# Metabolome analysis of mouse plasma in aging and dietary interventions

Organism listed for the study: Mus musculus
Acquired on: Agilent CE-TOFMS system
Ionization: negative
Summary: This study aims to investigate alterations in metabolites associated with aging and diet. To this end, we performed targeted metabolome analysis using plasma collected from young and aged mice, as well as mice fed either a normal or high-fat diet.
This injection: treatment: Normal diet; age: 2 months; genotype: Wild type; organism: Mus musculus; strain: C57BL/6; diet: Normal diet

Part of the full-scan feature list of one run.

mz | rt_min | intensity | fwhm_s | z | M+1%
61.783 | 13.44 | 1.4e3 | 4 | - | -
60.147 | 13.45 | 7.2e3 | 7 | - | -
121.868 | 13.45 | 1.3e3 | 6 | - | -
124.035 | 13.47 | 2.1e3 | 7 | - | -
121.457 | 13.47 | 1.9e3 | 6 | - | -
120.453 | 13.49 | 4.0e3 | 9 | - | -
94.991 | 13.49 | 2.1e3 | 76 | - | -
118.780 | 13.49 | 1.6e3 | 4 | - | -
106.025 | 13.50 | 1.6e3 | 3 | - | -
682.021 | 13.50 | 1.4e3 | 17 | 1 | 60
120.325 | 13.51 | 5.2e3 | 5 | - | -
120.421 | 13.51 | 4.2e3 | 3 | - | -
294.981 | 13.51 | 1.9e3 | 37 | - | -
121.637 | 13.52 | 1.5e3 | 4 | - | -
61.820 | 13.52 | 1.4e3 | 7 | - | -
121.380 | 13.53 | 2.0e3 | 3 | - | -
59.950 | 13.55 | 7.3e3 | 7 | - | -
144.995 | 13.55 | 2.4e3 | 19 | - | -
124.040 | 13.55 | 1.7e3 | 15 | - | -
92.637 | 13.55 | 1.5e3 | 6 | - | -
61.851 | 13.55 | 1.4e3 | 7 | - | -
65.997 | 13.55 | 1.3e3 | 5 | - | -
60.464 | 13.57 | 4.3e3 | 13 | - | -
92.246 | 13.57 | 4.1e3 | 7 | - | -
61.509 | 13.57 | 1.7e3 | 7 | - | -
344.977 | 13.57 | 1.4e3 | 31 | - | -
118.311 | 13.59 | 2.0e3 | 9 | - | -
60.166 | 13.60 | 6.7e3 | 11 | - | -
144.991 | 13.60 | 2.3e3 | 10 | - | -
61.245 | 13.60 | 2.1e3 | 3 | - | -
120.670 | 13.61 | 3.1e3 | 3 | - | -
194.984 | 13.61 | 2.7e3 | 22 | - | -
92.515 | 13.61 | 2.1e3 | 5 | - | -
106.021 | 13.61 | 1.8e3 | 12 | - | -
60.772 | 13.62 | 2.8e3 | 6 | - | -
61.550 | 13.62 | 1.7e3 | 7 | - | -
119.809 | 13.63 | 9.0e3 | 4 | - | -
199.966 | 13.63 | 1.7e3 | 3 | - | -
61.600 | 13.63 | 1.6e3 | 8 | - | -
61.764 | 13.63 | 1.6e3 | 3 | - | -
60.274 | 13.64 | 5.7e3 | 7 | - | -
58.758 | 13.64 | 4.0e3 | 6 | - | -
77.023 | 13.64 | 1.6e3 | 17 | - | -
123.989 | 13.64 | 1.6e3 | 7 | - | -
118.704 | 13.65 | 1.7e3 | 5 | - | -
58.677 | 13.67 | 4.0e3 | 5 | - | -
150.048 | 13.67 | 1.8e3 | 48 | - | -
58.887 | 13.68 | 4.2e3 | 6 | - | -
120.868 | 13.68 | 2.5e3 | 6 | - | -
101.026 | 13.69 | 2.5e3 | 3 | - | -
73.030 | 13.69 | 1.7e3 | 35 | - | -
172.992 | 13.70 | 7.3e3 | 3 | - | -
58.722 | 13.71 | 3.8e3 | 6 | - | -
60.573 | 13.72 | 3.5e3 | 7 | - | -
179.395 | 13.72 | 1.4e3 | 3 | - | -
710.050 | 13.73 | 5.5e3 | 19 | 1 | 23
118.022 | 13.75 | 1.7e3 | 6 | - | -
120.172 | 13.77 | 7.0e3 | 6 | - | -
60.184 | 13.77 | 6.4e3 | 15 | - | -
60.845 | 13.77 | 2.5e3 | 5 | - | -
118.749 | 13.78 | 1.6e3 | 5 | - | -
152.064 | 13.78 | 1.4e3 | 4 | - | -
106.025 | 13.79 | 1.8e3 | 10 | - | -
118.927 | 13.79 | 1.7e3 | 11 | - | -
65.998 | 13.79 | 1.4e3 | 17 | - | -
91.031 | 13.80 | 3.7e3 | 14 | - | -
60.618 | 13.80 | 3.2e3 | 6 | - | -
144.995 | 13.80 | 2.0e3 | 11 | - | -
117.970 | 13.80 | 1.4e3 | 5 | - | -
118.394 | 13.81 | 1.8e3 | 5 | - | -
62.031 | 13.82 | 2.4e3 | 9 | - | -
118.502 | 13.82 | 1.8e3 | 9 | - | -
61.636 | 13.82 | 1.6e3 | 5 | - | -
120.664 | 13.83 | 3.1e3 | 8 | - | -
61.363 | 13.84 | 2.0e3 | 7 | - | -
124.035 | 13.84 | 1.9e3 | 13 | - | -
137.047 | 13.84 | 1.7e3 | 13 | - | -
135.032 | 13.85 | 3.0e3 | 21 | - | -
125.011 | 13.85 | 1.4e3 | 8 | - | -
121.451 | 13.87 | 1.8e3 | 7 | - | -
120.881 | 13.88 | 2.5e3 | 6 | - | -
58.660 | 13.90 | 3.8e3 | 12 | - | -
152.063 | 13.90 | 1.5e3 | 5 | - | -
92.262 | 13.91 | 3.9e3 | 6 | - | -
120.919 | 13.91 | 2.4e3 | 4 | - | -
92.313 | 13.92 | 3.2e3 | 6 | - | -
61.135 | 13.92 | 2.5e3 | 5 | - | -
61.664 | 13.93 | 1.5e3 | 3 | - | -
137.043 | 13.94 | 1.7e3 | 5 | - | -
118.970 | 13.94 | 1.6e3 | 5 | - | -
121.201 | 13.96 | 2.1e3 | 5 | - | -
92.190 | 13.97 | 4.7e3 | 7 | - | -
60.663 | 13.97 | 3.3e3 | 7 | - | -
120.932 | 13.97 | 2.5e3 | 7 | - | -
121.213 | 13.97 | 2.2e3 | 7 | - | -
60.184 | 13.98 | 6.4e3 | 7 | - | -
60.899 | 13.98 | 2.5e3 | 3 | - | -
60.962 | 13.98 | 2.4e3 | 7 | - | -
62.028 | 13.98 | 2.3e3 | 8 | - | -
118.932 | 13.98 | 1.8e3 | 5 | - | -
58.470 | 13.98 | 1.7e3 | 5 | - | -
61.728 | 13.98 | 1.4e3 | 7 | - | -
61.240 | 13.99 | 2.1e3 | 5 | - | -
118.071 | 13.99 | 1.9e3 | 5 | - | -
120.644 | 14.00 | 3.1e3 | 6 | - | -
194.989 | 14.00 | 2.8e3 | 7 | - | -
118.552 | 14.00 | 1.8e3 | 5 | - | -
120.172 | 14.01 | 7.1e3 | 6 | - | -
120.242 | 14.01 | 5.5e3 | 17 | - | -
120.434 | 14.01 | 4.3e3 | 7 | - | -
119.955 | 14.02 | 6.5e3 | 9 | - | -
120.281 | 14.02 | 5.2e3 | 8 | - | -
137.047 | 14.02 | 1.9e3 | 14 | - | -
118.685 | 14.02 | 1.7e3 | 6 | - | -
60.166 | 14.03 | 6.5e3 | 5 | - | -
92.291 | 14.06 | 3.4e3 | 3 | - | -
92.358 | 14.06 | 2.9e3 | 4 | - | -
121.502 | 14.07 | 1.7e3 | 5 | - | -
58.497 | 14.08 | 2.2e3 | 7 | - | -
118.647 | 14.08 | 1.7e3 | 13 | - | -
150.048 | 14.08 | 1.6e3 | 21 | - | -
120.696 | 14.10 | 3.3e3 | 5 | - | -
120.728 | 14.11 | 3.0e3 | 5 | - | -
59.859 | 14.12 | 8.5e3 | 5 | - | -
60.184 | 14.12 | 6.6e3 | 11 | - | -
58.941 | 14.12 | 4.4e3 | 4 | - | -
60.627 | 14.12 | 3.3e3 | 9 | - | -
118.160 | 14.12 | 2.0e3 | 6 | - | -
118.932 | 14.13 | 1.7e3 | 5 | - | -
92.224 | 14.14 | 4.3e3 | 5 | - | -
58.918 | 14.16 | 4.1e3 | 7 | - | -
58.673 | 14.17 | 3.8e3 | 7 | - | -
152.064 | 14.17 | 1.5e3 | 7 | - | -
92.672 | 14.17 | 1.4e3 | 6 | - | -
61.112 | 14.18 | 2.6e3 | 4 | - | -
65.998 | 14.18 | 1.5e3 | 6 | - | -
106.025 | 14.19 | 1.9e3 | 21 | - | -
58.767 | 14.20 | 4.0e3 | 3 | - | -
118.729 | 14.20 | 1.6e3 | 5 | - | -
118.249 | 14.23 | 2.0e3 | 6 | - | -
61.856 | 14.23 | 1.4e3 | 5 | - | -
120.485 | 14.24 | 4.0e3 | 5 | - | -
194.984 | 14.24 | 2.7e3 | 8 | - | -
61.481 | 14.24 | 1.7e3 | 5 | - | -
61.518 | 14.24 | 1.7e3 | 5 | - | -
58.847 | 14.29 | 4.0e3 | 6 | - | -
120.766 | 14.29 | 2.9e3 | 8 | - | -
137.037 | 14.29 | 1.9e3 | 5 | - | -
60.718 | 14.31 | 2.9e3 | 3 | - | -
121.188 | 14.31 | 2.3e3 | 5 | - | -
121.637 | 14.32 | 1.6e3 | 7 | - | -
344.977 | 14.32 | 1.5e3 | 67 | - | -
58.579 | 14.33 | 3.2e3 | 5 | - | -
120.173 | 14.34 | 7.1e3 | 21 | - | -
118.432 | 14.34 | 1.9e3 | 5 | - | -
60.274 | 14.37 | 5.8e3 | 13 | - | -
118.603 | 14.37 | 1.8e3 | 6 | - | -
58.967 | 14.38 | 4.5e3 | 5 | - | -
58.669 | 14.38 | 4.1e3 | 5 | - | -
61.481 | 14.38 | 1.8e3 | 5 | - | -
61.828 | 14.38 | 1.4e3 | 5 | - | -
120.434 | 14.39 | 4.3e3 | 10 | - | -
120.702 | 14.39 | 3.0e3 | 5 | - | -
61.436 | 14.41 | 1.8e3 | 4 | - | -
60.360 | 14.42 | 4.9e3 | 7 | - | -
61.395 | 14.43 | 1.9e3 | 8 | - | -
61.418 | 14.43 | 1.8e3 | 6 | - | -
61.801 | 14.43 | 1.6e3 | 5 | - | -
150.043 | 14.43 | 1.4e3 | 10 | - | -
123.993 | 14.45 | 1.8e3 | 11 | - | -
77.023 | 14.45 | 1.6e3 | 12 | - | -
92.224 | 14.46 | 4.1e3 | 4 | - | -
124.035 | 14.47 | 2.1e3 | 6 | - | -
121.445 | 14.47 | 1.8e3 | 5 | - | -
65.997 | 14.47 | 1.5e3 | 14 | - | -
115.038 | 14.49 | 2.0e3 | 14 | - | -
144.996 | 14.50 | 2.2e3 | 40 | - | -
294.982 | 14.51 | 2.2e3 | 112 | - | -
61.326 | 14.51 | 2.0e3 | 5 | - | -
118.933 | 14.52 | 1.6e3 | 5 | - | -
121.560 | 14.52 | 1.5e3 | 7 | - | -
92.314 | 14.53 | 3.4e3 | 8 | - | -
118.451 | 14.55 | 1.9e3 | 6 | - | -
60.265 | 14.56 | 5.6e3 | 8 | - | -
152.059 | 14.56 | 1.7e3 | 88 | - | -
77.024 | 14.56 | 1.4e3 | 5 | - | -
62.085 | 14.56 | 1.3e3 | 4 | - | -
144.991 | 14.57 | 2.2e3 | 7 | - | -
120.204 | 14.60 | 6.6e3 | 5 | - | -
124.035 | 14.60 | 2.0e3 | 3 | - | -
60.112 | 14.61 | 8.4e3 | 5 | - | -
61.376 | 14.61 | 1.9e3 | 5 | - | -
144.995 | 14.62 | 2.3e3 | 9 | - | -
118.324 | 14.63 | 1.9e3 | 5 | - | -
60.690 | 14.65 | 3.1e3 | 5 | - | -
120.173 | 14.66 | 7.2e3 | 7 | - | -
94.018 | 14.66 | 4.0e3 | 7 | - | -
120.945 | 14.66 | 2.4e3 | 5 | - | -
61.231 | 14.66 | 2.2e3 | 6 | - | -
106.021 | 14.66 | 1.6e3 | 9 | - | -
